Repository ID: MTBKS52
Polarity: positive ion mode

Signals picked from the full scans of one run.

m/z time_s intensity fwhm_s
506.475 915 2.2e1 6
523.508 915 2.1e1 8
660.642 915 2.0e1 7
623.631 915 1.8e1 8
674.666 915 1.8e1 6
564.551 915 3.7e1 7
590.572 915 3.6e1 5
574.543 915 2.8e1 6
535.514 915 2.5e1 12
117.964 915 2.5e1 16
100.961 915 2.4e1 13
512.525 915 2.2e1 5
605.587 915 1.8e1 5
158.966 915 1.8e1 3
509.486 915 1.7e1 5
357.262 915 1.4e1 4
110.522 915 1.2e1 10
618.604 916 3.1e1 5
520.497 916 2.9e1 14
554.576 916 2.9e1 6
624.646 916 2.4e1 12
482.479 916 2.3e1 7
571.479 916 2.2e1 5
467.277 916 1.8e1 5
341.907 916 1.5e1 4
245.887 916 3.9e1 15
101.510 916 3.9e1 32
540.557 916 3.6e1 8
608.624 916 3.6e1 5
620.622 916 3.1e1 4
634.627 916 3.0e1 6
114.017 916 2.8e1 24
621.626 916 2.0e1 4
111.281 916 1.7e1 12
645.615 916 1.3e1 6
314.280 916 1.2e1 5
136.029 916 1.1e1 8
536.523 917 4.3e1 15
574.531 917 3.0e1 8
632.618 917 2.9e1 9
678.688 917 2.2e1 3
642.586 917 1.9e1 11
484.495 917 1.6e1 4
452.427 917 1.3e1 4
492.457 917 1.9e1 8
615.562 917 1.7e1 7
542.575 917 1.4e1 3
528.557 917 1.4e1 6
643.614 917 1.1e1 5
650.649 918 2.5e1 5
635.645 918 1.7e1 4
113.521 918 1.6e1 11
569.585 918 1.5e1 3
521.500 918 1.3e1 5
224.993 918 1.3e1 5
685.640 918 1.0e1 3
115.968 918 4.9e1 16
284.916 918 3.5e1 3
113.971 918 2.7e1 7
117.967 918 2.6e1 4
286.908 918 2.5e1 8
664.672 918 2.5e1 7
338.348 918 2.4e1 13
652.676 918 2.2e1 5
647.635 918 1.8e1 5
480.462 918 1.5e1 3
145.959 919 5.0e1 16
610.624 919 3.7e1 7
167.996 919 1.5e1 6
447.262 919 1.4e1 11
510.511 919 4.1e1 8
616.590 919 3.1e1 6
146.984 919 2.9e1 16
526.531 919 2.6e1 6
572.514 919 2.6e1 5
927.252 919 1.6e1 11
589.547 919 1.6e1 4
102.509 919 1.3e1 9
555.578 919 1.3e1 7
336.318 919 1.0e1 5
564.560 920 3.8e1 4
453.788 920 3.0e1 10
541.209 920 2.4e1 6
527.534 920 1.8e1 5
481.458 920 1.3e1 5
285.926 920 1.2e1 5
450.389 920 1.1e1 5
112.091 920 1.1e1 5
170.103 920 1.0e1 6
650.668 920 3.1e1 8
546.498 920 3.0e1 6
577.558 920 2.8e1 3
624.629 920 2.3e1 4
183.969 920 1.9e1 6
514.527 920 1.6e1 9
663.675 920 1.6e1 4
673.650 920 1.1e1 5
608.608 921 3.4e1 9
537.523 921 2.6e1 10
583.607 921 1.7e1 7
794.575 921 1.7e1 5
523.520 921 1.6e1 7
688.680 921 1.6e1 2
618.607 921 3.3e1 8
520.497 921 3.1e1 3
664.685 921 3.0e1 7
586.543 921 2.0e1 12
640.589 921 1.7e1 4
795.592 921 1.4e1 8
598.516 921 1.4e1 4
223.993 922 4.4e1 8
510.500 922 3.8e1 8
256.922 922 2.5e1 7
609.625 922 2.3e1 5
611.646 922 1.7e1 5
185.993 922 1.3e1 9
207.024 922 1.1e1 4
408.367 922 1.0e1 4
566.563 922 4.3e1 6
576.556 922 4.0e1 16
512.515 922 3.0e1 7
646.653 922 2.6e1 7
563.542 922 1.9e1 7
649.657 922 1.5e1 4
587.524 922 1.1e1 4
539.532 923 2.3e1 6
607.602 923 2.1e1 8
619.603 923 2.1e1 9
492.468 923 1.4e1 4
603.569 923 1.4e1 6
538.547 923 4.4e1 6
526.536 923 3.6e1 9
508.494 923 3.3e1 15
117.963 923 2.3e1 8
589.558 923 2.0e1 5
154.975 923 1.8e1 8
125.976 923 1.1e1 5
109.524 923 1.0e1 10
496.501 924 2.9e1 5
651.660 924 1.7e1 8
401.290 924 1.6e1 5
544.493 924 1.6e1 6
513.521 924 1.3e1 4
543.206 924 1.1e1 5
284.918 924 3.5e1 17
568.590 924 3.4e1 10
551.539 924 2.6e1 3
678.692 924 2.6e1 5
690.700 924 2.3e1 8
647.630 924 1.9e1 5
357.277 924 1.5e1 5
391.294 924 1.1e1 4
709.646 924 1.1e1 5
622.627 925 4.3e1 5
528.547 925 2.7e1 7
494.466 925 2.4e1 7
659.640 925 1.8e1 8
518.477 925 1.6e1 5
258.913 925 1.4e1 4
592.590 925 3.8e1 12
604.583 925 3.8e1 3
650.658 925 3.1e1 5
593.592 925 2.5e1 5
525.523 925 2.3e1 8
681.719 925 9.1e0 3
621.618 926 2.7e1 11
482.460 926 2.6e1 6
182.196 926 2.5e1 12
113.967 926 2.2e1 15
597.616 926 1.9e1 4
702.696 926 1.9e1 3
633.634 926 1.7e1 7
513.532 926 1.2e1 3
732.735 926 9.4e0 3
624.646 926 3.6e1 4
165.994 926 3.5e1 22
666.678 926 2.9e1 10
673.645 926 1.7e1 4
154.971 926 1.2e1 4
550.535 927 5.0e1 6
510.506 927 4.4e1 9
521.485 927 1.6e1 4
637.658 927 1.6e1 6
541.547 927 1.5e1 6
675.663 927 1.5e1 7
666.710 927 1.4e1 4
136.029 927 1.4e1 3
429.328 927 1.2e1 5
662.675 927 3.8e1 5
534.514 927 3.5e1 12
616.584 927 2.9e1 6
595.600 927 2.4e1 9
679.684 927 2.2e1 6
643.600 927 1.9e1 5
686.652 927 1.8e1 3
660.655 928 3.0e1 10
553.565 928 2.9e1 4
611.640 928 1.9e1 4
518.471 928 1.7e1 5
613.563 928 9.1e0 5
620.621 928 4.9e1 17
165.994 928 3.5e1 22
582.603 928 3.3e1 8
484.486 928 2.6e1 9
587.547 928 2.1e1 7
286.915 928 1.8e1 5
704.700 928 1.7e1 6
661.670 928 1.5e1 5
285.918 928 1.3e1 6
217.114 928 1.2e1 4
559.498 928 1.0e1 5
124.973 928 1.0e1 4
554.577 929 4.9e1 3
620.606 929 4.1e1 4
604.592 929 3.8e1 2
648.648 929 3.3e1 20
241.893 929 2.5e1 4
584.616 929 2.4e1 6
589.554 929 2.1e1 10
357.271 929 1.9e1 5
556.590 929 1.4e1 4
207.029 929 1.3e1 4
157.000 929 1.3e1 4
588.559 930 3.8e1 17
616.573 930 2.9e1 5
539.536 930 2.8e1 11
138.980 930 2.7e1 5
674.667 930 2.2e1 8
688.683 930 2.1e1 10
581.583 930 2.1e1 4
678.705 930 1.8e1 4
486.503 930 1.7e1 4
528.564 930 1.6e1 3
629.591 930 1.6e1 3
689.675 930 1.4e1 3
716.209 930 1.2e1 6
522.505 930 3.9e1 6
507.275 930 3.7e1 8
630.594 930 3.4e1 11
662.651 930 3.1e1 4
579.571 930 2.5e1 18
715.193 930 1.4e1 3
113.521 930 1.2e1 7
767.482 930 1.2e1 4
137.966 930 1.1e1 7
422.374 930 1.0e1 6
650.655 931 3.7e1 3
660.635 931 2.9e1 4
614.562 931 2.6e1 5
656.620 931 2.2e1 7
704.715 931 2.0e1 3
509.494 931 2.0e1 8
690.686 931 1.6e1 4
570.605 931 1.3e1 5
706.738 931 1.2e1 4
646.637 931 3.0e1 12
593.578 931 2.3e1 5
441.336 931 1.7e1 3
478.445 931 1.2e1 4
167.992 931 1.1e1 5
578.576 932 4.1e1 5
582.598 932 3.1e1 4
241.888 932 2.6e1 4
286.910 932 1.7e1 4
494.815 932 1.5e1 4
689.692 932 1.2e1 7
928.244 932 1.0e1 8
743.519 932 9.7e0 4
610.635 932 3.8e1 15
526.543 932 3.2e1 4
245.885 932 3.2e1 10
650.668 932 3.0e1 7
553.553 932 2.8e1 5
577.561 932 2.7e1 4
649.649 932 2.2e1 8
549.528 932 2.1e1 4
575.540 932 1.8e1 4
470.479 932 1.7e1 13
702.712 932 1.7e1 5
758.601 932 1.2e1 4
562.539 933 4.5e1 11
548.518 933 3.3e1 6
534.503 933 3.1e1 13
567.570 933 2.6e1 4
672.656 933 2.5e1 6
692.683 933 2.1e1 4
527.539 933 1.6e1 7
555.580 933 1.5e1 5
457.341 933 1.1e1 5
622.626 933 4.8e1 9
244.889 933 1.8e1 7
544.493 933 1.7e1 6
612.657 933 1.5e1 4
313.905 933 1.5e1 10
699.663 933 1.4e1 3
641.588 933 1.3e1 5
114.017 934 2.6e1 14
581.589 934 2.5e1 3
637.642 934 2.2e1 6
541.565 934 1.9e1 6
582.605 934 4.2e1 11
602.571 934 3.5e1 12
101.011 934 2.6e1 25
662.666 934 2.6e1 3
621.631 934 2.4e1 3
571.487 934 2.2e1 7
633.616 934 2.1e1 4
692.711 934 2.0e1 4
589.546 934 1.8e1 4
256.912 934 1.6e1 4
705.690 934 1.0e1 6
577.549 935 3.2e1 3
628.580 935 3.0e1 5
668.644 935 2.0e1 5
521.479 935 1.8e1 8
612.534 935 1.8e1 6
519.477 935 1.4e1 6
140.965 935 1.3e1 3
478.434 935 1.0e1 4
471.482 935 9.1e0 6
537.527 935 3.5e1 6
141.957 935 2.9e1 5
496.490 935 2.9e1 7
664.674 935 2.8e1 4
546.500 935 2.1e1 5
518.478 935 2.0e1 8
511.522 935 1.9e1 6
102.098 935 1.0e1 3
526.535 936 3.3e1 5
553.558 936 3.2e1 11
482.469 936 3.1e1 3
549.517 936 3.1e1 12
635.632 936 2.9e1 5
506.473 936 2.1e1 6
547.511 936 1.7e1 7
693.723 936 1.1e1 6
536.525 936 5.1e1 16
658.626 936 3.1e1 6
623.621 936 2.3e1 5
494.479 936 2.0e1 6
834.540 936 1.1e1 4
186.986 937 4.5e1 2
512.529 937 3.3e1 5
115.969 937 3.2e1 10
241.892 937 1.6e1 4
340.355 937 1.6e1 9
645.615 937 1.5e1 3
634.633 937 4.6e1 12
579.577 937 3.5e1 9
560.520 937 3.3e1 27
591.568 937 3.2e1 8
498.512 937 3.0e1 8
607.598 937 3.0e1 6
609.617 937 3.0e1 5
628.597 937 2.8e1 4
539.547 937 2.6e1 6
670.635 937 2.5e1 14
113.521 937 1.2e1 3
183.968 937 1.2e1 5
617.425 937 1.1e1 3
141.962 938 4.7e1 6
607.614 938 2.6e1 6
385.361 938 2.6e1 7
589.561 938 2.2e1 6
597.629 938 1.6e1 6
445.325 938 1.6e1 6
590.567 938 4.7e1 4
565.568 938 3.4e1 3
664.686 938 2.6e1 9
583.609 938 2.3e1 8
541.552 938 1.7e1 3
698.645 938 1.7e1 5
313.913 938 1.3e1 9
632.621 939 4.6e1 15
644.620 939 2.7e1 16
546.512 939 2.4e1 7
533.486 939 2.1e1 5
716.717 939 1.5e1 6
637.400 939 1.5e1 5
938.611 939 1.3e1 5
102.130 939 1.2e1 7
483.489 939 1.2e1 8
569.586 939 2.1e1 9
113.971 939 2.1e1 6
927.263 939 1.7e1 10
487.381 939 1.5e1 9
452.422 939 1.3e1 6
167.994 939 1.1e1 3
125.973 939 1.0e1 5
616.586 940 3.2e1 4
245.888 940 2.7e1 7
714.708 940 1.6e1 4
522.507 940 4.5e1 12
429.410 940 2.7e1 4
575.534 940 2.6e1 6
357.272 940 2.1e1 4
555.561 940 2.0e1 6
453.795 940 1.7e1 6
500.524 940 1.2e1 5
588.549 941 4.6e1 6
